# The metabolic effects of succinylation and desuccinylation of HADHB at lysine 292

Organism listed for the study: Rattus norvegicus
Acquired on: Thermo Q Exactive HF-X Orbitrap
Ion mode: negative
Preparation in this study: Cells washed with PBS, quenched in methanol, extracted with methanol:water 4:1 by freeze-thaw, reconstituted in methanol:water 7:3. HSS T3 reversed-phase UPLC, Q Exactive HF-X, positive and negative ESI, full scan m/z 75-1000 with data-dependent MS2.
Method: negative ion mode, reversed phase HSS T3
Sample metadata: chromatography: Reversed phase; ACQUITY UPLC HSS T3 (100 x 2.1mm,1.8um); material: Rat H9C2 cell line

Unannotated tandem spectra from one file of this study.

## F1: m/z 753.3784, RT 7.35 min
strong (>30%): 78.958 109.064 325.182
medium (5-30%): 61.987 79.957 80.964 96.959 96.969 152.994 153.056 183.012 215.197 241.011 283.261 293.178 301.005 311.167 326.185
weak (<5%): 59.013 78.992 107.049 170.988 171.100 226.997 255.232 281.251 349.963 753.387

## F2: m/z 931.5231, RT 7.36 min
strong (>30%): 78.958 325.183
medium (5-30%): 96.959 96.969 116.927 135.080 152.995 163.034 183.009 241.012 281.246 283.262 293.178 300.999 301.039 311.167 326.185 379.310 886.272 900.925

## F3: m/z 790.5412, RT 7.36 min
strong (>30%): 61.987 78.958 116.927 152.995 325.182
medium (5-30%): 59.013 80.964 96.959 96.968 99.925 140.011 171.824 183.012 253.217 255.232 265.147 279.232 281.246 283.267 293.178 297.240 301.011 301.044 311.167 326.185 327.232 391.733 411.826

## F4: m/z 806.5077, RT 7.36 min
strong (>30%): 78.958 325.183
medium (5-30%): 61.987 96.959 116.927 152.995 183.009 223.026 226.997 255.232 281.246 283.262 311.167 326.185
weak (<5%): 59.013 96.968 101.006 148.972 149.009 265.142 269.211 301.033 325.138 344.278 487.054

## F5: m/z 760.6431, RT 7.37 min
strong (>30%): 78.958 325.182 379.318 380.319
medium (5-30%): 59.013 96.959 152.995 168.042 183.012 253.218 255.232 281.245 326.186 381.327 686.539
weak (<5%): 61.987 79.956 80.964 96.968 116.927 140.011 169.046 223.026 279.232 283.242 301.033 327.181 327.232

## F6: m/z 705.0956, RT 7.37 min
strong (>30%): 78.958 96.959 311.168 325.183
medium (5-30%): 61.987 69.033 79.956 80.964 88.065 96.969 152.995 183.012 223.029 235.874 253.217 265.147 293.178 300.999 301.039 312.171 326.185

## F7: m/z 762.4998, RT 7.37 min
strong (>30%): 61.987 78.958 325.182 380.319
medium (5-30%): 59.013 79.956 96.959 96.968 140.011 152.995 168.043 183.012 196.038 223.026 226.997 253.217 255.232 277.219 281.248 301.022 301.213 303.232 311.167 326.185 327.181 379.321 381.326 382.326

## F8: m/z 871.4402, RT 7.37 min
strong (>30%): 78.958 152.995 325.183
medium (5-30%): 61.987 80.964 96.959 96.968 99.925 100.932 115.920 116.927 150.979 178.881 179.890 180.899 183.012 196.893 205.908 235.916 279.232 281.246 300.999 301.039 311.167 326.185 331.266 458.815 587.523

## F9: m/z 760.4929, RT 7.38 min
strong (>30%): 78.958 168.043 325.183 379.318 380.319
medium (5-30%): 59.013 96.959 152.995 183.012 253.217 255.232 281.246 301.011 326.186 381.326 685.530 686.533
weak (<5%): 87.007 96.968 140.011 196.035 254.220 279.232 282.257 297.245 311.167 327.187 327.232

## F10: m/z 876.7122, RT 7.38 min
strong (>30%): 325.183 339.199
medium (5-30%): 78.958 96.959 152.995 183.012 284.974 301.011 326.188
weak (<5%): 116.927 223.026 283.262 285.974 311.167 340.200

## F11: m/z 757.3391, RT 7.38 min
strong (>30%): 325.182
medium (5-30%): 78.958 80.964 96.959 96.968 152.995 183.012 301.016 309.279 326.184 379.317
weak (<5%): 61.987 79.956 255.232 279.232 281.246 283.262 293.178 295.225 311.167 434.010

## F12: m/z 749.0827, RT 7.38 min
strong (>30%): 61.987 78.958 325.182
medium (5-30%): 91.021 96.959 96.968 152.994 223.029 226.996 255.231 256.238 281.246 282.251 301.016 311.167
weak (<5%): 74.989 79.956 149.009 183.012 224.027 228.974 241.217 265.151 283.262 293.178 297.157 326.185

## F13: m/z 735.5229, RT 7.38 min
strong (>30%): 78.958
medium (5-30%): 61.987 96.968 168.042 325.182 685.530
weak (<5%): 59.013 79.956 96.959 152.995 183.012 223.026 226.996 228.974 255.232 281.246 293.178 301.022 301.213 311.168 326.185

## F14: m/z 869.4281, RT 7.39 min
strong (>30%): 78.958 152.994 325.182
medium (5-30%): 61.987 79.956 80.964 96.959 96.968 99.925 115.920 116.927 171.103 179.892 180.146 180.896 196.893 255.232 279.232 281.246 301.022 311.167 326.185 327.181 339.198 820.724

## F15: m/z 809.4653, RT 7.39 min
strong (>30%): 78.958 325.183
medium (5-30%): 61.987 96.959 96.968 152.995 183.012 226.997 255.232 281.246 283.262 301.022 311.167 326.185
weak (<5%): 59.013 80.964 82.916 116.927 223.029 228.974 256.238 325.138 327.181 336.830 454.707 709.758

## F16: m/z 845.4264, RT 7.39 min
strong (>30%): 78.958 325.182
medium (5-30%): 59.013 61.987 80.964 88.002 96.959 96.968 99.925 116.927 152.994 179.892 180.899 183.012 196.896 255.232 281.246 283.262 291.760 293.178 296.904 301.027 303.232 307.193 311.167 326.192 331.266 751.769

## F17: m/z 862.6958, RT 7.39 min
strong (>30%): 325.182
medium (5-30%): 183.012 326.185 379.317
weak (<5%): 78.958 311.167

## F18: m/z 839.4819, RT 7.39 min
strong (>30%): 78.958 325.182
medium (5-30%): 59.013 61.987 96.959 96.968 152.993 223.029 226.997 301.005 301.218 311.167 326.185
weak (<5%): 116.927 149.007 183.012 255.232 257.995 286.780 297.152 312.171 623.343

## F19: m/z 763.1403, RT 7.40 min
strong (>30%): 61.987 78.958 325.182
medium (5-30%): 59.013 79.956 96.959 96.969 152.995 183.009 223.026 226.997 253.217 255.232 281.248 293.178 301.011 311.167 326.184 327.181 380.319 381.321
weak (<5%): 91.022 140.011 149.009 196.038 277.214 279.232 301.218

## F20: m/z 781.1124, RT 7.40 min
strong (>30%): 78.958 311.167 325.182
medium (5-30%): 59.013 61.987 79.956 80.964 83.049 96.959 96.969 99.925 140.011 149.870 152.995 183.009 223.026 241.012 255.232 281.246 283.262 297.152 297.245 301.027 303.232 326.185 339.198 379.318

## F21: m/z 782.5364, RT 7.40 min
strong (>30%): 78.958 152.996 255.232 311.168 325.183 379.319
medium (5-30%): 59.013 61.987 79.956 80.964 91.072 94.980 96.959 96.968 183.009 196.035 223.026 256.233 281.246 282.991 283.262 297.245 301.011 303.232 312.171 326.185 339.198 380.319

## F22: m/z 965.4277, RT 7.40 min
strong (>30%): 78.958 96.959 152.995 265.148 283.261 325.182
medium (5-30%): 96.968 99.925 115.920 116.927 179.890 180.899 183.012 195.005 196.896 200.053 224.088 235.916 236.923 241.012 301.011 311.167 326.185 327.181 403.938 621.209 633.780

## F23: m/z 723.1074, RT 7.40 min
strong (>30%): 78.958 91.021 149.009 152.995 165.039 223.026 225.005 311.167 325.182
medium (5-30%): 61.987 79.956 96.959 96.968 116.927 183.012 224.027 255.232 265.147 281.246 282.997 283.262 297.047 299.025 300.994 301.033 312.171 326.185 357.012

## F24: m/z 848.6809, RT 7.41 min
strong (>30%): 311.167 325.182
medium (5-30%): 78.958 183.011 312.172 326.185
weak (<5%): 96.959 152.995 184.018 297.152

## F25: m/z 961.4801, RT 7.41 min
strong (>30%): 325.182
medium (5-30%): 183.012 326.186
weak (<5%): 78.958 283.262

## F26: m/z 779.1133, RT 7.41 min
strong (>30%): 78.958 96.959 325.182 339.200
medium (5-30%): 59.013 61.987 79.956 80.964 96.969 97.029 99.925 152.994 197.992 241.012 255.232 265.147 281.246 283.267 297.152 301.033 309.173 311.167 326.185 327.181 337.202 340.206 520.115 538.518

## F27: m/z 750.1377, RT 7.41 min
strong (>30%): 61.988 78.958 325.182
medium (5-30%): 96.959 96.969 152.995 183.012 223.029 226.996 255.232 281.245 301.016 311.168 326.185 339.198
weak (<5%): 79.957 80.965 91.021 149.009 224.030 225.024 227.199 256.238 265.147 282.252 283.262 309.173 312.171

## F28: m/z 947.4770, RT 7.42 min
strong (>30%): 311.167
medium (5-30%): 78.958 96.959 152.995 183.012 312.172 325.183
weak (<5%): 79.956 96.968 223.026 241.012 283.262 301.027 326.185 339.198 465.298

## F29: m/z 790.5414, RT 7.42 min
strong (>30%): 78.958 96.959 116.927 152.994 253.217 265.148 279.231 325.181
medium (5-30%): 59.013 61.987 79.956 80.964 99.925 183.012 196.038 255.232 281.246 282.252 283.262 284.268 297.240 301.027 311.167 326.185 327.232 339.198 353.212 391.234

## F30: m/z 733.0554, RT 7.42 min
strong (>30%): 78.958 325.183
medium (5-30%): 61.987 96.959 152.995 183.012 223.027 226.997 281.247 326.186 327.180 339.198
weak (<5%): 59.013 79.956 80.964 168.043 228.974 255.232 286.963 293.178 297.152 301.027 311.167 328.187 379.310 659.512

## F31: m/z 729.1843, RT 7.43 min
strong (>30%): 325.182
medium (5-30%): 78.958 183.012 326.185
weak (<5%): 96.959 152.994 223.026 279.231 281.246 311.167 327.180 339.198

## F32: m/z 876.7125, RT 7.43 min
strong (>30%): 325.182 339.198
medium (5-30%): 78.958 96.959 183.011 326.186
weak (<5%): 116.927 284.974 311.167 337.202 340.208

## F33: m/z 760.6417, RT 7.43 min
strong (>30%): 325.182 379.317 380.319
medium (5-30%): 78.958 168.042 253.216 281.246 326.185 381.324
weak (<5%): 59.013 96.959 140.011 152.994 183.012 255.232 282.252 301.011 311.167 339.198

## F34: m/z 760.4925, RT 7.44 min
strong (>30%): 379.318 380.319
medium (5-30%): 78.958 168.043 253.217 325.182 381.325
weak (<5%): 96.959 152.995 183.012 281.246 326.187

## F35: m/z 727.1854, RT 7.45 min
strong (>30%): 325.182
medium (5-30%): 78.958 96.959 152.995 183.012 279.231 326.184 339.198
weak (<5%): 59.013 79.956 80.964 265.147 281.246 301.005 311.167

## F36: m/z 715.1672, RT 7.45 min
strong (>30%): 311.167 325.182
medium (5-30%): 78.958 79.956 96.959 116.927 152.995 183.012 196.896 279.232 281.246 301.011 309.173 312.172 326.185 339.198
weak (<5%): 59.013 61.987 63.962 80.964 96.969 99.925 131.034 178.881 253.217 283.262 340.200 506.973

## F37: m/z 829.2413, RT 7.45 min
strong (>30%): 78.958 79.956 325.182
medium (5-30%): 59.013 61.987 80.964 91.021 93.971 96.959 96.968 106.980 140.011 149.009 152.995 165.041 219.082 223.029 265.147 281.251 283.262 301.011 311.108 311.167 326.185 339.198 503.402 626.193 829.246

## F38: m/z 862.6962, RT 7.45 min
strong (>30%): 325.182 339.198
medium (5-30%): 78.958 183.011 311.167 326.186
weak (<5%): 96.959 152.995 227.203 241.012 281.246 283.262 340.199

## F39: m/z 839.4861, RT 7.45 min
strong (>30%): 78.958
medium (5-30%): 59.013 61.987 80.964 91.021 96.959 96.968 149.009 152.994 223.029 226.997 281.246 301.016 301.218 311.165 325.182 326.185 327.232 339.198
weak (<5%): 99.925 255.232 257.227 265.147 274.841 283.267 303.232 327.181 415.775

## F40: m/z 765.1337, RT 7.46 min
strong (>30%): 78.958 325.182
medium (5-30%): 59.013 61.987 79.956 80.964 96.959 96.968 140.011 152.995 183.011 223.028 226.997 227.203 253.217 281.246 283.262 301.027 303.232 311.167 326.186 339.198
weak (<5%): 101.023 196.038 228.974 255.232 325.138 345.247

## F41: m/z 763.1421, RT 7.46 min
strong (>30%): 61.987 78.958 325.182 380.319 381.324
medium (5-30%): 59.013 79.956 80.964 96.959 96.969 140.011 152.995 183.011 196.038 223.029 226.997 253.217 255.232 281.250 301.022 311.169 326.185 339.198 379.319 382.325
weak (<5%): 279.232 301.218 303.232

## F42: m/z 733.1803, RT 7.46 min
strong (>30%): 78.958 325.183
medium (5-30%): 61.987 96.959 152.995 168.043 183.011 223.029 226.997 301.016 326.186 327.181 339.199
weak (<5%): 59.013 255.232 281.246 282.991 283.262 293.178 297.152 311.167 325.138 340.200 379.318

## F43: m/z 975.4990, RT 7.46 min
strong (>30%): 339.198
medium (5-30%): 78.958 96.959 183.012 283.262 301.022 311.167 325.182 340.206
weak (<5%): 70.031 79.956 96.968 116.927 130.919 152.995 265.147 326.192 597.212

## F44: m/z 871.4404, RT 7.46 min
strong (>30%): 78.958 96.959 152.994 325.183 465.304
medium (5-30%): 61.987 80.964 96.968 99.925 100.932 116.927 134.985 179.890 180.899 196.893 223.026 255.232 269.249 279.232 281.246 283.262 301.005 311.161 312.165 326.185 339.198 353.347 466.301

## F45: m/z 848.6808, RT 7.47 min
strong (>30%): 311.168 325.183
medium (5-30%): 78.958 183.012 326.186 339.198
weak (<5%): 96.959 116.927 152.995 297.153 301.027 312.171

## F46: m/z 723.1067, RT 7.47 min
strong (>30%): 78.958 91.021 96.959 152.994 165.039 223.026 311.167 325.182 339.198
medium (5-30%): 59.013 61.987 79.956 80.964 96.968 99.925 144.963 149.009 168.043 175.881 225.006 255.232 265.147 281.246 283.262 301.027 303.232 312.171 340.200

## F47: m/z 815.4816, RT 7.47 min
strong (>30%): 78.958 96.959 152.995 277.219 281.246 303.232 311.167 325.182 339.200
medium (5-30%): 59.013 61.987 69.033 96.969 114.933 140.011 141.012 171.007 174.844 255.232 265.147 279.232 283.262 293.178 301.011 326.185

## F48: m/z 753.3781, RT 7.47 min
strong (>30%): 78.958 109.065 325.182
medium (5-30%): 59.013 61.987 79.956 80.964 96.959 96.968 116.927 152.994 153.056 171.100 183.012 229.212 241.011 283.261 301.005 311.167 339.197 340.206 369.054
weak (<5%): 109.937 226.997 265.147 326.192 496.276 682.266

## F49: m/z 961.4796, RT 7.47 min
strong (>30%): 325.183
medium (5-30%): 78.958 79.956 96.959 152.995 183.012 283.264 301.011 326.185 339.198 465.309
weak (<5%): 80.964 87.984 96.968 107.031 116.927 149.113 196.038 311.167 602.115 827.633

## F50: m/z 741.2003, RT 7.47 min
strong (>30%): 339.198
medium (5-30%): 63.961 78.958 79.956 80.964 96.959 152.995 183.011 279.232 281.246 301.005 311.167 325.183 337.203 340.200
weak (<5%): 59.013 79.025 147.039 236.982 241.012 265.147 283.262 297.152 326.185 338.208 385.946

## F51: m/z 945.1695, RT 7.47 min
strong (>30%): 78.958 96.959 152.995 223.026 301.011 325.183 339.200
medium (5-30%): 80.964 91.022 96.968 98.011 116.927 183.012 225.006 281.246 283.262 311.167 326.185 379.310 909.139
